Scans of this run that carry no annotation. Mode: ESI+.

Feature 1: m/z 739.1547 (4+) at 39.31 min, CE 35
faint [≤ 10 %]: 1899.295 1912.650 1917.056 1956.071 1957.173 1994.599
moderate [10–50 %]: 756.321 826.463 869.077 941.712 1942.523
intense [> 50 %]: 669.769 706.510 892.763

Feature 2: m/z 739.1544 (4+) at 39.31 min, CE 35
faint [≤ 10 %]: 652.104 682.317 699.469 756.459 1915.333 1988.551 1989.181
moderate [10–50 %]: 669.901 826.516 869.151 941.811 1984.237
intense [> 50 %]: 706.599 892.829

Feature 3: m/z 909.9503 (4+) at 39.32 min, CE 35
faint [≤ 10 %]: 464.190 577.341 1125.733 1756.669 1968.444 1989.480 1991.912 1998.062 1999.789
moderate [10–50 %]: 877.063 978.519 1021.238 1087.977
intense [> 50 %]: 1058.950

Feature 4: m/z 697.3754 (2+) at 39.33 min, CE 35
faint [≤ 10 %]: 387.327 477.910 534.675 591.009 591.639 628.585 640.566 649.583 688.483 954.676 1007.609 1219.712
moderate [10–50 %]: 639.853
intense [> 50 %]: 648.670

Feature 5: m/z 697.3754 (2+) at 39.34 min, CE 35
faint [≤ 10 %]: 387.335 478.178 500.608 526.948 534.692 591.261 628.663 649.620 688.532 757.691 885.649 1106.647
moderate [10–50 %]: 640.128
intense [> 50 %]: 648.740

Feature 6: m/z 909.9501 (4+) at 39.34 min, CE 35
faint [≤ 10 %]: 464.240 978.300 1125.772 1948.365 1988.276 1997.686 1999.390
moderate [10–50 %]: 876.809 1021.136 1087.926 1869.161 1968.494 1969.266
intense [> 50 %]: 1058.779

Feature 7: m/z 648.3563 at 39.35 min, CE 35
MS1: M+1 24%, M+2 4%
faint [≤ 10 %]: 370.166 464.285 594.317
moderate [10–50 %]: 285.212 415.413 416.203 433.212 481.223 557.825 612.413
intense [> 50 %]: 398.166 499.259 517.258 630.379

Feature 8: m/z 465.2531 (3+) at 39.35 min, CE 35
faint [≤ 10 %]: 453.793 455.355 478.094 504.335 527.526
moderate [10–50 %]: 201.175 228.997 387.354 432.819 447.743 500.464 526.915
intense [> 50 %]: 534.592 583.509

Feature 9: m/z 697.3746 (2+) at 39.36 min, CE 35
faint [≤ 10 %]: 387.330 477.909 500.508 534.576 591.147 628.531 649.788 757.600 954.698 1007.369 1052.618 1219.557
moderate [10–50 %]: 640.041
intense [> 50 %]: 648.637

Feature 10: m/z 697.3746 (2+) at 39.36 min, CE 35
faint [≤ 10 %]: 387.265 478.169 526.874 534.439 591.182 628.546 688.860 757.531 766.243 1007.512
moderate [10–50 %]: 639.870 640.631
intense [> 50 %]: 648.492 649.205

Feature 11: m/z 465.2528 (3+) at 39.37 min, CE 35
faint [≤ 10 %]: 389.476 447.762 455.263 894.447
moderate [10–50 %]: 201.098 229.048 387.402 432.818 500.516 504.484 527.056 584.054
intense [> 50 %]: 534.586 583.398

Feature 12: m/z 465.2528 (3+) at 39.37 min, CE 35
faint [≤ 10 %]: 389.374 535.496
moderate [10–50 %]: 201.149 228.951 387.354 432.891 447.817 478.068 500.437 504.448 526.811 527.412
intense [> 50 %]: 534.619 583.535

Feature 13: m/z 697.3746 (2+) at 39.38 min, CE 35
faint [≤ 10 %]: 387.420 478.097 527.059 534.634 591.225 639.910 640.670 650.266 688.505 689.129 757.579 1007.474
moderate [10–50 %]: 649.572
intense [> 50 %]: 648.733

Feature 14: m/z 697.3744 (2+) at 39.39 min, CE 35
faint [≤ 10 %]: 387.517 477.997 534.450 591.139 628.548 649.752 688.775 757.576 954.691 1008.644 1121.656 1219.486
moderate [10–50 %]: 640.031
intense [> 50 %]: 648.668

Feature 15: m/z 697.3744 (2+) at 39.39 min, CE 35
faint [≤ 10 %]: 387.433 478.075 534.672 591.206 640.660 688.801 757.593 1007.550 1008.676 1106.418
moderate [10–50 %]: 639.981
intense [> 50 %]: 648.764

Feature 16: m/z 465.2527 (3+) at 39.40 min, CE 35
faint [≤ 10 %]: 389.511 477.931 504.487 894.512
moderate [10–50 %]: 201.099 229.052 387.368 432.853 447.824 500.439 526.842 527.457
intense [> 50 %]: 534.563 583.496

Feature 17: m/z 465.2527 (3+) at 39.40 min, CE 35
faint [≤ 10 %]: 389.480 478.074 504.608
moderate [10–50 %]: 201.060 228.998 387.363 432.844 447.698 500.428 526.816 527.429 535.114
intense [> 50 %]: 534.422 583.534

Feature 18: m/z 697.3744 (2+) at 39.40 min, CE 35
faint [≤ 10 %]: 387.372 478.182 534.689 591.022 591.761 639.559 641.190 688.855 757.563 1007.468 1008.516
moderate [10–50 %]: 640.232 649.712
intense [> 50 %]: 648.756

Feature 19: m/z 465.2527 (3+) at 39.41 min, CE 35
faint [≤ 10 %]: 504.286
moderate [10–50 %]: 201.114 229.043 387.329 389.678 432.864 447.962 453.810 478.040 500.474 526.992 584.067
intense [> 50 %]: 534.664 583.393

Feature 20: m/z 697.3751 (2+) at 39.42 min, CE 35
faint [≤ 10 %]: 387.459 477.925 534.704 591.208 628.587 639.934 640.663 688.823 757.587 1007.446 1008.528 1219.576
moderate [10–50 %]: 649.607
intense [> 50 %]: 648.732

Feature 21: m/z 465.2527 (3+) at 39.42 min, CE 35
faint [≤ 10 %]: 535.593
moderate [10–50 %]: 201.098 229.037 387.392 389.490 432.878 447.938 455.297 500.447 504.504 526.866 527.503
intense [> 50 %]: 534.625 583.575

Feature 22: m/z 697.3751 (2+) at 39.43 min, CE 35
faint [≤ 10 %]: 387.440 478.240 527.371 534.869 591.474 592.204 639.986 650.747 689.238 1008.546
moderate [10–50 %]: 640.727
intense [> 50 %]: 649.238

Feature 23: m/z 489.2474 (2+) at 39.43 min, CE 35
faint [≤ 10 %]: 365.202 403.342 466.345 471.261 471.945 575.490
moderate [10–50 %]: 166.056 237.105 371.154 480.333 613.515
intense [> 50 %]: 406.796 741.488 812.473

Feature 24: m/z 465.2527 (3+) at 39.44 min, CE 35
faint [≤ 10 %]: 455.546 478.125 584.404
moderate [10–50 %]: 201.150 229.095 387.385 432.916 447.892 500.448 504.572 527.099 535.562
intense [> 50 %]: 534.673 583.598

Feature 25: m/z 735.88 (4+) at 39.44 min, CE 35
faint [≤ 10 %]: 405.811 908.689 1149.827 1875.077 1903.705 1985.027 1992.580 1994.374
moderate [10–50 %]: 710.882 810.545 1065.844 1968.640 1997.364
intense [> 50 %]: 1946.092

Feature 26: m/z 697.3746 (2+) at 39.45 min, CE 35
faint [≤ 10 %]: 387.340 478.484 527.212 535.115 591.470 592.188 641.114 650.202 688.907 689.639 1008.618
moderate [10–50 %]: 640.448
intense [> 50 %]: 649.178

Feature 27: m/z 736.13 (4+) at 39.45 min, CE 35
faint [≤ 10 %]: 1030.083 1993.026
moderate [10–50 %]: 405.742 527.403 687.319 805.402 810.475 811.539 908.874 1066.689 1149.914 1972.049
intense [> 50 %]: 710.937 1065.778

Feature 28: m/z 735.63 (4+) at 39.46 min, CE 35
moderate [10–50 %]: 405.808 766.745 810.591 1918.319 1924.240 1943.089 1964.126 1965.398 1975.479 1979.262
intense [> 50 %]: 710.745 1065.648 1960.248 1967.975

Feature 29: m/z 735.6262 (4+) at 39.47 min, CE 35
faint [≤ 10 %]: 811.541 919.379 973.752 1149.821
moderate [10–50 %]: 405.931 527.421 687.295 810.512 908.693 1030.144 1914.635 1959.773
intense [> 50 %]: 710.902 1065.750

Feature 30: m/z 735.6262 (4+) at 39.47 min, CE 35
moderate [10–50 %]: 405.872 527.503 687.398 805.268 811.520 908.827 1066.653 1149.835 1920.101 1936.123 1991.531
intense [> 50 %]: 711.003 810.501 1065.853

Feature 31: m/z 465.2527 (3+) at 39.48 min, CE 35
faint [≤ 10 %]: 389.509 535.589
moderate [10–50 %]: 201.108 229.122 387.381 432.802 447.921 455.572 500.554 504.547 584.053
intense [> 50 %]: 527.010 534.648 583.450

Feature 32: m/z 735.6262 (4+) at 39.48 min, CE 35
moderate [10–50 %]: 405.895 1030.173 1920.170 1927.755 1938.084 1942.511 1964.771 1974.391 1975.932 1989.203 1992.538
intense [> 50 %]: 710.773 810.464 1065.552

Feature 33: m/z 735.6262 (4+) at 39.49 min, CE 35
faint [≤ 10 %]: 805.422 908.653 909.257 1974.026
moderate [10–50 %]: 405.929 527.427 687.349 810.482 811.520 919.527 1030.286 1066.738
intense [> 50 %]: 711.027 1065.927

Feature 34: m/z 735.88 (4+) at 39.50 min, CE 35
faint [≤ 10 %]: 805.291 1951.250
moderate [10–50 %]: 405.898 527.434 687.278 908.730 919.450 1030.353 1149.810 1977.945 1981.252
intense [> 50 %]: 710.932 810.531 1065.788

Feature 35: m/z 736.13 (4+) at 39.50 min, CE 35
faint [≤ 10 %]: 919.470
moderate [10–50 %]: 405.887 527.415 687.318 805.318 810.482 811.524 908.964 1030.295 1065.639 1066.278 1149.931 1921.511
intense [> 50 %]: 710.971

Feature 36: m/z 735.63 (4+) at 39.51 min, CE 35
faint [≤ 10 %]: 766.672 1950.960
moderate [10–50 %]: 405.768 527.424 687.186 908.567 1030.256 1149.608 1979.680 1996.976 1998.053
intense [> 50 %]: 710.812 810.556 1065.571

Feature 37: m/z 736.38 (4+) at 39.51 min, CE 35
faint [≤ 10 %]: 766.967 919.548
moderate [10–50 %]: 405.956 527.437 687.218 805.421 810.532 811.497 908.995 1030.319 1066.818 1149.838
intense [> 50 %]: 711.021 1065.858

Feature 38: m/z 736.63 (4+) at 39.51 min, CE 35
faint [≤ 10 %]: 767.141 805.168 908.756 919.586 1030.765 1150.360
moderate [10–50 %]: 405.878 527.415 687.506 810.572 811.513 1065.568
intense [> 50 %]: 711.128 1066.244

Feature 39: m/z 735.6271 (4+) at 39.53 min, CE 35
faint [≤ 10 %]: 642.458 767.083 1030.309
moderate [10–50 %]: 405.946 527.402 687.354 805.449 810.511 811.533 908.836 1065.546 1149.934
intense [> 50 %]: 711.083 1066.351

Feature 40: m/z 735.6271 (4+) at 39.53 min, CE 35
faint [≤ 10 %]: 919.702 1984.316
moderate [10–50 %]: 405.911 527.454 687.471 805.433 810.535 811.515 908.704 1030.338 1066.776 1990.217
intense [> 50 %]: 711.126 1065.897

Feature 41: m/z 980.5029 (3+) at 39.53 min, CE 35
faint [≤ 10 %]: 1035.609 1198.474
moderate [10–50 %]: 528.475 810.592 843.471 1001.273 1149.711 1264.671 1957.502 1979.242 1983.050
intense [> 50 %]: 527.400 1207.159 1207.838

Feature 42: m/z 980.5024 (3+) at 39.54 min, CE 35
faint [≤ 10 %]: 1264.169
moderate [10–50 %]: 810.463 843.490 1001.417 1035.667 1065.936 1149.621 1264.871 1378.805 1959.588 1991.894
intense [> 50 %]: 527.411 1207.171 1208.047

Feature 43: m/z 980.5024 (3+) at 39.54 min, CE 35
faint [≤ 10 %]: 859.525 1001.697 1065.585 1149.662 1985.678 1990.265 1994.391
moderate [10–50 %]: 527.381 810.508 843.346 1001.008 1264.334 1964.904
intense [> 50 %]: 1207.378

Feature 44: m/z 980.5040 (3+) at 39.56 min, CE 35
faint [≤ 10 %]: 881.822 908.726 1149.798 1378.516 1988.604
moderate [10–50 %]: 527.392 528.481 810.539 843.538 1001.297 1065.963 1264.844
intense [> 50 %]: 1207.117 1207.800

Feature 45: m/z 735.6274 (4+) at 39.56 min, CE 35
faint [≤ 10 %]: 767.057 805.265 1030.398 1150.011
moderate [10–50 %]: 406.004 527.465 687.525 810.535 811.471 908.933 1066.842 1991.580
intense [> 50 %]: 711.060 1065.900

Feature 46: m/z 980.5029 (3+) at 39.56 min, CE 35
faint [≤ 10 %]: 528.438 859.815 1149.575 1968.175 1977.814
moderate [10–50 %]: 810.640 843.449 1001.688 1065.821 1208.334 1264.705 1970.251
intense [> 50 %]: 527.403 1207.440

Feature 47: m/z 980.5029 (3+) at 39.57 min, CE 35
faint [≤ 10 %]: 908.526 919.498 1035.554 1065.612 1149.689 1922.654 1963.708
moderate [10–50 %]: 527.445 810.611 843.326 1001.298 1264.459 1891.167
intense [> 50 %]: 1207.389

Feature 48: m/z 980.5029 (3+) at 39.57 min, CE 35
faint [≤ 10 %]: 859.782 908.876 953.391 1035.589 1264.185
moderate [10–50 %]: 527.394 528.417 810.610 843.776 1001.415 1066.018 1208.391 1264.912
intense [> 50 %]: 1207.462

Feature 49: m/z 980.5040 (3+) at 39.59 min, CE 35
faint [≤ 10 %]: 528.478 908.907 1065.607 1149.684 1920.698 1992.067 1997.041
moderate [10–50 %]: 527.378 810.519 843.483 1001.349 1208.300 1264.857
intense [> 50 %]: 1207.483

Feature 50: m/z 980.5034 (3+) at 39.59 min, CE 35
faint [≤ 10 %]: 859.816 1035.690 1149.692 1198.607 1265.324
moderate [10–50 %]: 527.398 810.540 843.861 1001.379 1065.958 1207.135 1264.484 1993.708
intense [> 50 %]: 1207.875

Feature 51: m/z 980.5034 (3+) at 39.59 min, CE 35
faint [≤ 10 %]: 859.580 1149.725
moderate [10–50 %]: 527.404 810.590 843.286 1001.343 1065.782 1264.426 1966.902 1969.101 1973.689 1980.302 1993.980
intense [> 50 %]: 1207.329

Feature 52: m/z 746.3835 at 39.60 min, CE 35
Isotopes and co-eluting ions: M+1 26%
moderate [10–50 %]: 315.097 432.301 483.262 499.269 579.319 586.302 596.277 597.238 711.304
intense [> 50 %]: 414.283 527.255 614.306 728.445 729.447

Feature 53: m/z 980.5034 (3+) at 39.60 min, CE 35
faint [≤ 10 %]: 811.559 859.922 919.575 1035.571 1198.500
moderate [10–50 %]: 528.433 810.463 843.480 1001.314 1065.908 1208.369 1264.884
intense [> 50 %]: 527.403 1207.512

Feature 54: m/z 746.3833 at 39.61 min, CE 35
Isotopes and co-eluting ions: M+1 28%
moderate [10–50 %]: 315.096 432.288 483.204 499.440 501.208 579.406 596.274 597.339 711.371
intense [> 50 %]: 414.209 527.317 614.326 728.432 729.482

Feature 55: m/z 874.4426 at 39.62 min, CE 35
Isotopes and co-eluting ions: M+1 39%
faint [≤ 10 %]: 443.325
moderate [10–50 %]: 426.179 524.480 542.360 637.724 724.619 725.425 839.440 857.445
intense [> 50 %]: 525.318 638.350 655.349 742.401 856.537

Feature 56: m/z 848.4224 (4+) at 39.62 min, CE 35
moderate [10–50 %]: 631.523 710.928 805.300 908.699 978.562 1077.318 1261.669 1957.767 1981.189 1987.331
intense [> 50 %]: 1048.183 1065.522 1066.156 1207.407

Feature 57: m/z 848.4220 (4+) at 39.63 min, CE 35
moderate [10–50 %]: 631.572 687.284 710.719 805.302 908.780 978.567 1030.195 1069.826 1077.120 1149.871 1207.270 1261.663
intense [> 50 %]: 1048.126 1065.735

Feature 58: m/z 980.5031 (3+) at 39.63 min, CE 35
faint [≤ 10 %]: 844.061 1149.773 1265.317 1322.487
moderate [10–50 %]: 527.390 528.415 810.561 843.395 1001.371 1065.887 1208.236 1208.912 1264.417
intense [> 50 %]: 1207.487

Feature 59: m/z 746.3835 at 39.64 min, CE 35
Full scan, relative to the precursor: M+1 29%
moderate [10–50 %]: 315.204 432.282 483.203 499.352 501.253 579.274 596.320 597.278 711.367
intense [> 50 %]: 414.217 527.276 614.354 728.398 729.426

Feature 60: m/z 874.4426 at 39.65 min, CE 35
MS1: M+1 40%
faint [≤ 10 %]: 707.185
moderate [10–50 %]: 426.261 524.646 525.295 542.376 637.649 724.406 725.386 839.434 857.566
intense [> 50 %]: 638.451 655.431 742.422 856.545

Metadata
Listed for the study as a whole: food metagenome, blank sample
Acquired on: LTQ-FT (Thermo Fisher Scientific)
Run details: organism: food metagenome; food: Yogurt
Study: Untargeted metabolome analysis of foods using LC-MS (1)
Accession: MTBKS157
